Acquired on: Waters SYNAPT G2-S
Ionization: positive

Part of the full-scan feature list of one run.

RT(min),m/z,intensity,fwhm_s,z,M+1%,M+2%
20.95,1172.270,4.1e2,6,-,-,-
20.95,1099.269,7.1e2,4,-,-,-
20.95,113.004,5.4e2,15,-,-,-
20.95,258.270,4.2e2,12,-,-,-
20.98,237.056,5.9e2,9,-,-,-
21.01,487.492,4.1e2,8,-,-,-
21.01,279.128,3.9e2,7,-,-,-
21.01,1097.281,8.2e2,5,-,-,-
21.01,337.085,5.5e2,10,-,-,-
21.01,950.224,5.3e2,9,-,-,-
21.01,252.028,3.9e2,10,-,-,-
21.03,355.054,3.8e2,5,-,-,-
21.03,442.159,8.6e2,58,-,-,-
21.03,93.000,4.7e2,8,-,-,-
21.05,801.213,6.7e2,8,-,-,-
21.07,761.174,8.0e2,7,-,-,-
21.09,1058.242,6.1e2,17,-,-,-
21.10,362.356,4.7e2,7,-,-,-
21.10,464.963,4.2e2,2,-,-,-
21.10,801.207,6.1e2,6,-,-,-
21.10,539.138,5.2e2,2,-,-,-
21.10,338.038,4.8e2,20,-,-,-
21.10,495.043,4.7e2,24,-,-,-
21.10,104.999,4.5e2,5,-,-,-
21.10,1172.271,4.4e2,5,1,86,-
21.10,985.224,4.2e2,2,1,48,-
21.11,951.239,5.6e2,10,-,-,-
21.11,763.181,5.2e2,3,-,-,-
21.11,281.043,5.1e2,6,-,-,-
21.11,689.174,4.5e2,2,-,-,-
21.11,503.029,5.7e2,19,-,-,-
21.11,984.227,8.0e2,2,-,-,-
21.11,713.034,5.8e2,1,-,-,-
21.11,539.143,4.6e2,6,-,-,-
21.12,552.036,4.6e2,5,-,-,-
21.12,347.171,3.7e2,3,-,-,-
21.13,1059.240,5.1e2,1,-,-,-
21.13,911.209,4.9e2,9,-,-,-
21.13,463.086,4.7e2,1,-,-,-
21.13,364.175,4.2e2,5,-,-,-
21.13,877.227,6.5e2,8,-,-,-
21.13,801.209,6.4e2,2,-,-,-
21.13,799.203,5.0e2,4,-,-,-
21.13,605.036,3.9e2,3,-,-,-
21.14,1132.266,6.7e2,6,-,-,-
21.15,1169.293,7.5e2,3,-,-,-
21.15,614.161,5.6e2,3,-,-,-
21.15,178.054,4.1e2,9,-,-,-
21.17,337.086,5.7e2,7,-,-,-
21.17,466.967,3.8e2,8,-,-,-
21.18,910.220,5.2e2,5,1,51,-
21.18,413.963,3.8e2,5,-,-,-
21.19,1096.287,4.6e2,11,-,-,-
21.19,950.224,4.0e2,7,-,-,-
21.25,326.366,3.8e2,9,-,-,-
21.27,751.197,5.4e2,20,-,-,-
21.27,242.277,5.0e2,6,-,-,-
21.27,689.164,4.0e2,17,-,-,-
21.27,1025.255,7.7e2,2,-,-,-
21.27,800.209,7.7e2,3,-,-,-
21.27,237.054,3.8e2,7,-,-,-
21.27,285.327,3.8e2,8,-,-,-
21.28,1169.288,7.5e2,9,-,-,-
21.28,1171.271,4.9e2,6,-,-,-
21.29,501.028,6.7e2,6,-,-,-
21.29,1096.260,6.1e2,11,-,-,-
21.30,985.224,3.7e2,3,-,-,-
21.30,161.040,7.8e2,17,-,-,-
21.30,910.213,7.4e2,10,-,-,-
21.32,258.270,4.7e2,9,-,-,-
21.35,429.071,3.8e2,10,-,-,-
21.36,92.999,5.0e2,6,-,-,-
21.37,688.173,8.7e2,5,-,-,-
21.37,1131.256,8.2e2,7,-,-,-
21.37,985.227,4.3e2,10,-,-,-
21.38,836.193,8.2e2,4,-,-,-
21.38,910.203,5.0e2,2,-,-,-
21.38,362.355,4.5e2,12,-,-,-
21.38,1099.268,4.0e2,18,-,-,-
21.38,950.246,7.9e2,3,-,-,-
21.38,876.233,6.5e2,4,-,-,-
21.38,495.042,3.8e2,18,-,-,-
21.39,1172.284,6.9e2,4,1,69,-
21.39,539.139,5.8e2,10,-,-,-
21.39,519.115,5.1e2,9,-,-,-
21.39,463.084,4.7e2,7,-,-,-
21.39,607.033,3.8e2,7,-,-,-
21.39,501.038,6.9e2,6,-,-,-
21.39,93.000,5.1e2,15,-,-,-
21.39,337.080,4.1e2,6,-,-,-
21.47,713.035,4.1e2,6,-,-,-
21.47,983.239,8.1e2,4,-,-,-
21.47,1098.258,5.4e2,6,-,-,-
21.48,1173.290,4.2e2,5,-,-,-
21.48,710.174,5.4e2,10,1,71,-
21.49,952.235,3.9e2,4,-,-,-
21.52,237.055,4.7e2,4,-,-,-
21.53,487.486,6.3e2,11,-,-,-
21.54,763.183,4.2e2,23,-,-,-
21.54,984.243,3.9e2,10,-,-,-
